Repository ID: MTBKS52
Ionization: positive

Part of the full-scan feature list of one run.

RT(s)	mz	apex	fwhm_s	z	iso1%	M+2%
775	112.970	8.1e0	5	-	-	-
775	117.968	1.1e1	6	-	-	-
776	165.986	1.6e1	7	-	-	-
776	100.080	3.0e0	4	-	-	-
776	101.106	3.0e0	4	-	-	-
776	111.707	3.0e0	4	-	-	-
776	391.266	3.0e0	4	-	-	-
776	112.278	2.0e0	6	-	-	-
776	101.074	1.4e1	6	-	-	-
776	110.521	4.1e0	4	-	-	-
776	131.535	3.0e0	7	-	-	-
777	101.967	4.1e0	8	-	-	-
777	100.014	1.4e1	7	-	-	-
777	509.291	1.4e1	9	-	-	-
778	185.995	5.1e0	5	-	-	-
778	180.002	5.1e0	4	-	-	-
778	385.300	1.4e1	5	-	-	-
778	101.509	1.3e1	6	-	-	-
778	195.996	8.1e0	3	-	-	-
778	452.367	3.0e0	4	-	-	-
779	143.964	3.7e1	3	-	-	-
779	407.334	8.1e0	3	-	-	-
779	131.535	3.0e0	7	-	-	-
780	145.962	2.4e1	4	-	-	-
780	130.970	1.1e1	5	-	-	-
780	363.314	6.1e0	6	-	-	-
780	141.988	2.8e1	6	-	-	-
780	138.982	1.4e1	5	-	-	-
780	286.923	7.1e0	3	-	-	-
780	110.526	6.1e0	5	-	-	-
781	570.469	7.6e0	11	-	-	-
782	128.951	1.2e1	5	-	-	-
782	243.888	2.7e1	3	-	-	-
782	174.970	4.1e0	4	-	-	-
783	337.274	3.5e1	4	-	-	-
783	241.888	3.4e1	4	-	-	-
783	160.983	4.1e0	4	-	-	-
783	109.524	3.0e0	4	-	-	-
783	156.987	1.1e1	8	-	-	-
783	146.978	7.1e0	3	-	-	-
783	102.091	6.1e0	6	-	-	-
783	108.520	4.1e0	3	-	-	-
784	100.957	6.1e0	4	-	-	-
784	553.448	2.0e0	5	-	-	-
784	154.970	1.6e1	5	-	-	-
784	149.955	1.0e1	4	-	-	-
785	126.974	6.1e0	4	-	-	-
785	165.994	1.7e1	6	-	-	-
785	101.012	8.1e0	5	-	-	-
785	244.902	6.1e0	4	-	-	-
786	112.522	3.2e1	13	-	-	-
786	341.269	1.0e1	4	-	-	-
786	141.958	3.5e1	8	-	-	-
786	113.965	3.1e1	7	-	-	-
787	337.281	3.5e1	12	-	-	-
787	113.017	2.8e1	12	-	-	-
787	128.956	1.0e1	3	-	-	-
787	417.263	6.1e0	2	-	-	-
787	102.130	7.1e0	3	-	-	-
788	313.920	9.1e0	4	-	-	-
788	236.927	4.1e0	3	-	-	-
789	241.892	2.2e1	3	-	-	-
789	161.970	3.0e0	3	-	-	-
789	140.999	3.7e1	18	-	-	-
789	163.984	4.1e0	3	-	-	-
790	146.987	6.7e0	3	-	-	-
790	109.102	3.0e0	4	-	-	-
790	623.684	3.0e0	4	-	-	-
790	101.075	1.4e1	11	-	-	-
791	319.299	5.1e0	4	-	-	-
792	115.966	2.8e1	8	-	-	-
792	100.965	7.1e0	5	-	-	-
792	109.102	3.0e0	4	-	-	-
792	139.024	6.1e0	3	-	-	-
792	112.611	4.1e0	5	-	-	-
793	112.521	2.5e1	9	-	-	-
793	156.992	1.2e1	3	-	-	-
793	435.267	6.2e0	3	-	-	-
793	111.412	3.0e0	3	-	-	-
793	154.968	1.4e1	4	-	-	-
793	114.078	3.0e0	5	-	-	-
794	114.017	8.1e0	4	-	-	-
794	203.006	2.0e0	5	-	-	-
794	112.306	2.0e0	3	-	-	-
794	165.990	1.7e1	9	-	-	-
794	111.977	8.4e0	7	-	-	-
795	101.010	1.2e1	8	-	-	-
795	137.966	9.1e0	3	-	-	-
795	614.473	4.1e0	3	-	-	-
795	100.014	1.6e1	5	-	-	-
796	160.983	4.1e0	6	-	-	-
796	128.955	1.6e1	6	-	-	-
796	417.251	8.1e0	8	-	-	-
796	112.975	6.1e0	4	-	-	-
797	313.905	1.0e1	3	-	-	-
797	271.099	7.1e0	3	-	-	-
797	542.193	7.1e0	4	-	-	-
797	224.996	5.1e0	3	-	-	-
798	140.475	3.0e0	3	-	-	-
798	505.264	3.5e1	8	-	-	-
798	290.616	1.9e1	12	-	-	-
798	484.278	1.2e1	4	-	-	-
799	539.200	3.6e1	5	-	-	-
799	102.126	8.1e0	6	-	-	-
799	182.181	3.9e0	3	-	-	-
799	127.972	3.0e0	4	-	-	-
799	102.011	3.0e0	3	-	-	-
799	186.974	3.0e1	7	-	-	-
799	337.288	1.7e1	11	-	-	-
799	114.018	1.2e1	4	-	-	-
799	130.970	9.1e0	9	-	-	-
800	113.017	3.0e1	16	-	-	-
800	113.969	2.2e1	6	-	-	-
800	147.956	8.1e0	6	-	-	-
800	145.960	1.6e1	5	-	-	-
800	137.969	1.0e1	4	-	-	-
800	125.969	1.0e1	11	-	-	-
800	507.307	3.0e0	4	-	-	-
801	270.102	2.5e1	12	-	-	-
801	540.207	1.1e1	7	-	-	-
801	580.221	8.1e0	7	-	-	-
801	337.281	1.8e1	6	-	-	-
801	110.973	7.1e0	4	-	-	-
802	304.980	1.4e1	8	-	-	-
802	101.509	1.3e1	9	-	-	-
802	312.264	3.7e1	4	-	-	-
803	102.090	5.8e0	6	-	-	-
804	102.129	8.1e0	2	-	-	-
804	790.616	5.1e0	3	-	-	-
804	112.084	3.0e0	3	-	-	-
805	291.616	7.1e0	5	-	-	-
805	435.269	6.1e0	6	-	-	-
805	101.964	5.1e0	5	-	-	-
806	965.546	9.1e0	5	-	-	-
806	182.971	3.6e1	7	-	-	-
806	113.020	2.4e1	8	-	-	-
806	153.958	7.1e0	4	-	-	-
807	145.957	2.2e1	6	-	-	-
807	100.015	1.8e1	14	-	-	-
807	117.965	1.3e1	3	-	-	-
807	111.427	3.0e0	3	-	-	-
807	125.972	1.3e1	2	-	-	-
807	245.888	1.2e1	3	-	-	-
808	241.895	2.6e1	3	-	-	-
808	539.194	2.4e1	3	-	-	-
809	178.991	9.1e0	5	-	-	-
809	580.224	5.1e0	3	-	-	-
810	182.966	2.7e1	4	-	-	-
810	302.988	2.2e1	3	-	-	-
810	101.073	1.6e1	12	-	-	-
810	154.973	1.4e1	8	-	-	-
810	149.028	9.1e0	8	-	-	-
810	114.015	5.1e0	5	-	-	-
811	243.891	2.8e1	6	-	-	-
811	108.026	4.1e0	6	-	-	-
811	188.996	3.0e0	4	-	-	-
811	466.278	2.1e1	13	-	-	-
811	146.986	9.1e0	5	-	-	-
811	100.963	4.1e0	3	-	-	-
812	141.000	3.4e1	12	-	-	-
812	290.611	2.0e1	7	-	-	-
812	109.020	3.0e0	5	-	-	-
812	483.280	2.5e1	8	-	-	-
812	113.970	2.3e1	9	-	-	-
812	223.988	1.9e1	5	-	-	-
812	142.994	1.7e1	11	-	-	-
812	102.140	3.0e0	3	-	-	-
813	158.969	3.0e1	5	-	-	-
813	112.520	3.1e1	31	-	-	-
813	137.971	2.0e1	8	-	-	-
814	102.511	4.1e0	8	-	-	-
814	543.199	4.1e0	5	-	-	-
814	111.883	4.1e0	4	-	-	-
814	182.969	3.3e1	3	-	-	-
815	141.961	2.9e1	14	-	-	-
815	540.212	1.2e1	5	-	-	-
815	443.339	1.1e1	6	-	-	-
815	113.520	5.1e0	4	-	-	-
815	271.101	1.0e1	13	-	-	-
815	111.119	5.5e0	5	-	-	-
816	113.965	2.1e1	5	-	-	-
816	101.010	1.5e1	2	-	-	-
816	117.959	1.2e1	6	-	-	-
816	128.954	1.2e1	5	-	-	-
816	185.998	6.1e0	3	-	-	-
818	302.986	1.7e1	7	-	-	-
818	245.883	1.5e1	4	-	-	-
819	223.998	2.3e1	6	-	-	-
819	153.961	7.6e0	3	-	-	-
819	540.187	1.6e1	2	-	-	-
820	447.252	3.8e1	3	-	-	-
820	243.890	3.0e1	3	-	-	-
820	101.015	1.1e1	5	-	-	-
822	158.964	2.9e1	6	-	-	-
822	284.918	1.7e1	5	-	-	-
822	124.968	6.1e0	5	-	-	-
822	171.154	3.0e0	6	-	-	-
823	113.970	1.6e1	6	-	-	-
823	417.235	6.1e0	2	-	-	-
823	505.268	2.7e1	6	-	-	-
823	270.102	2.4e1	3	-	-	-
823	165.996	1.9e1	5	-	-	-
823	540.197	1.1e1	4	-	-	-
823	443.326	1.0e1	6	-	-	-
824	140.997	3.8e1	13	-	-	-
824	483.288	2.7e1	8	-	-	-
824	126.967	6.1e0	5	-	-	-
824	290.616	1.5e1	6	-	-	-
824	927.246	3.0e0	5	-	-	-
825	101.508	9.1e0	4	-	-	-
826	539.197	3.5e1	3	-	-	-
826	186.982	3.5e1	19	-	-	-
827	156.998	1.0e1	4	-	-	-
827	313.915	9.1e0	4	-	-	-
827	138.974	1.1e1	4	-	-	-
827	153.965	7.6e0	6	-	-	-
828	113.018	3.4e1	33	-	-	-
828	114.013	1.0e1	5	-	-	-
828	160.985	7.1e0	3	-	-	-
828	145.962	2.4e1	4	-	-	-
828	429.331	1.0e1	5	-	-	-
829	114.020	1.4e1	5	-	-	-
829	178.997	7.1e0	6	-	-	-
829	163.991	6.1e0	3	-	-	-
830	286.923	8.1e0	4	-	-	-
830	482.409	8.1e0	3	-	-	-
830	103.962	6.1e0	7	-	-	-
830	243.886	3.9e1	5	-	-	-
830	101.508	1.4e1	6	-	-	-
830	137.963	8.1e0	4	-	-	-
831	100.015	2.3e1	18	-	-	-
831	223.992	2.5e1	8	-	-	-
831	101.512	1.0e1	5	-	-	-
831	178.997	7.1e0	6	-	-	-
831	163.985	4.1e0	4	-	-	-
832	141.962	2.7e1	4	-	-	-
832	608.610	6.1e0	2	-	-	-
832	108.966	5.1e0	6	-	-	-
832	293.901	4.1e0	5	-	-	-
833	541.177	6.1e0	4	-	-	-
833	241.890	2.5e1	6	-	-	-
833	138.981	1.5e1	5	-	-	-
833	101.012	9.1e0	12	-	-	-
834	243.890	3.4e1	4	-	-	-
834	284.926	2.2e1	6	-	-	-
834	110.023	2.1e1	11	-	-	-
834	100.959	7.1e0	5	-	-	-
835	132.537	3.0e0	5	-	-	-
835	114.078	3.0e0	5	-	-	-
835	154.971	1.6e1	5	-	-	-
835	102.132	6.5e0	3	-	-	-
835	112.222	3.0e0	3	-	-	-
836	526.446	9.1e0	8	-	-	-
836	113.517	5.1e0	9	-	-	-
836	224.995	4.1e0	4	-	-	-
836	522.511	6.1e0	7	-	-	-
836	638.683	2.0e0	5	-	-	-
837	145.963	2.1e1	5	-	-	-
837	659.525	4.1e0	4	-	-	-
837	112.390	4.1e0	5	-	-	-
837	113.369	3.0e0	3	-	-	-
837	245.888	2.2e1	3	-	-	-
837	140.958	9.3e0	5	-	-	-
837	151.983	3.0e0	6	-	-	-
838	223.998	2.2e1	7	-	-	-
838	101.513	1.3e1	4	-	-	-
838	746.566	8.1e0	3	-	-	-
838	182.192	8.1e0	4	-	-	-
838	540.470	6.1e0	3	-	-	-
838	648.675	3.0e0	5	-	-	-
838	128.951	6.1e0	3	-	-	-
838	553.450	3.0e0	4	-	-	-
838	528.489	2.0e0	6	-	-	-
839	101.966	7.1e0	7	-	-	-
839	530.465	4.1e0	3	-	-	-
839	140.999	3.7e1	10	-	-	-
839	145.957	2.2e1	9	-	-	-
839	114.019	1.2e1	4	-	-	-
839	117.962	1.1e1	12	-	-	-
839	444.346	5.1e0	6	-	-	-
840	604.617	8.2e0	2	-	-	-
840	111.965	3.0e0	4	-	-	-
840	289.904	3.0e0	5	-	-	-
841	641.464	4.9e0	3	-	-	-
841	284.911	2.4e1	4	-	-	-
841	144.986	1.2e1	7	-	-	-
841	110.522	4.1e0	4	-	-	-
842	506.477	4.1e0	3	-	-	-
842	101.509	1.3e1	6	-	-	-
843	630.594	3.0e0	7	-	-	-
844	378.364	7.1e0	5	-	-	-
844	215.895	5.1e0	7	-	-	-
844	391.825	4.1e0	5	-	-	-
845	142.992	1.8e1	6	-	-	-
845	167.991	6.1e0	4	-	-	-
845	715.191	3.0e0	6	-	-	-
846	110.020	2.6e1	19	-	-	-
846	100.015	2.0e1	8	-	-	-
846	165.993	1.5e1	5	-	-	-
846	102.130	1.3e1	8	-	-	-
846	244.892	8.1e0	4	-	-	-
847	117.963	1.2e1	6	-	-	-
847	282.924	6.1e0	5	-	-	-
847	541.192	9.1e0	6	-	-	-
848	795.567	5.1e0	6	-	-	-
848	241.896	2.1e1	4	-	-	-
848	510.491	4.1e0	4	-	-	-
849	338.347	6.1e0	5	-	-	-
849	716.576	5.1e0	5	-	-	-
849	113.970	1.8e1	6	-	-	-
850	243.888	3.9e1	6	-	-	-
850	622.602	4.9e0	5	-	-	-
850	145.959	2.6e1	5	-	-	-
850	575.417	1.0e1	5	-	-	-
851	101.511	1.4e1	3	-	-	-
851	438.404	9.1e0	4	-	-	-
851	160.985	7.1e0	2	-	-	-
852	245.890	2.0e1	4	-	-	-
852	113.018	3.2e1	5	-	-	-
853	256.924	1.0e1	5	-	-	-
854	466.274	2.3e1	9	-	-	-
854	270.101	2.1e1	5	-	-	-
854	100.011	1.5e1	5	-	-	-
854	244.894	1.1e1	4	-	-	-
854	149.025	7.1e0	7	-	-	-
854	147.954	6.1e0	6	-	-	-
855	663.470	7.1e0	5	-	-	-
855	182.966	3.3e1	5	-	-	-
855	539.201	2.8e1	5	-	-	-
855	160.979	4.3e0	4	-	-	-
856	158.964	2.1e1	6	-	-	-
856	145.961	1.6e1	4	-	-	-
856	101.074	2.1e1	18	-	-	-
856	125.972	8.6e0	11	-	-	-
856	146.989	7.1e0	3	-	-	-
856	128.955	6.1e0	13	-	-	-
856	112.117	5.1e0	6	-	-	-
857	141.991	3.5e1	5	-	-	-
858	570.459	9.1e0	5	-	-	-
858	113.519	5.1e0	4	-	-	-
858	101.512	1.6e1	9	-	-	-
858	114.018	1.1e1	8	-	-	-
858	112.087	3.6e0	8	-	-	-
860	100.013	1.9e1	10	-	-	-
860	271.099	1.3e1	7	-	-	-
860	421.363	9.1e0	5	-	-	-
860	109.518	3.0e0	9	-	-	-
861	286.916	1.6e1	7	-	-	-
861	154.978	1.1e1	4	-	-	-
861	182.193	7.1e0	4	-	-	-
862	145.958	2.2e1	11	-	-	-
862	282.919	6.1e0	4	-	-	-
862	101.010	1.3e1	14	-	-	-
863	422.394	1.7e1	5	-	-	-
863	101.508	1.4e1	9	-	-	-
863	591.569	4.1e0	4	-	-	-
863	224.993	7.1e0	6	-	-	-
863	715.197	5.1e0	4	-	-	-
864	101.076	2.1e1	7	-	-	-
864	506.485	1.0e1	5	-	-	-
864	602.579	6.1e0	6	-	-	-
864	186.986	3.2e1	6	-	-	-
864	492.454	8.9e0	4	-	-	-
865	101.014	1.4e1	4	-	-	-
865	114.015	7.1e0	8	-	-	-
865	186.982	3.1e1	3	-	-	-
865	286.921	1.3e1	4	-	-	-
865	377.340	7.1e0	4	-	-	-
866	443.335	1.7e1	7	-	-	-
866	256.918	1.1e1	5	-	-	-
866	117.965	9.1e0	5	-	-	-
866	658.515	8.1e0	5	-	-	-
866	369.191	6.6e0	3	-	-	-
867	142.996	1.6e1	5	-	-	-
867	468.452	5.5e0	7	-	-	-
867	438.384	5.1e0	4	-	-	-
867	101.968	1.0e1	5	-	-	-
867	480.466	9.2e0	6	-	-	-
868	540.197	8.4e0	6	-	-	-
868	102.135	6.1e0	4	-	-	-
868	101.011	1.1e1	11	-	-	-
869	141.990	3.4e1	4	-	-	-
869	293.910	6.1e0	4	-	-	-
869	489.453	3.0e0	3	-	-	-
870	245.885	2.6e1	4	-	-	-
870	467.284	1.8e1	6	-	-	-
870	564.552	7.1e0	6	-	-	-
870	505.267	1.8e1	7	-	-	-
870	314.289	1.8e1	6	-	-	-
870	311.270	1.7e1	6	-	-	-
870	270.105	1.3e1	4	-	-	-
870	485.303	1.1e1	6	-	-	-
871	101.014	8.1e0	5	-	-	-
871	178.985	6.1e0	4	-	-	-
871	641.119	5.1e0	5	-	-	-
871	590.570	1.0e1	5	-	-	-
872	101.511	1.3e1	10	-	-	-
872	574.555	6.1e0	4	-	-	-
872	115.970	2.3e1	12	-	-	-
872	507.285	1.7e1	4	-	-	-
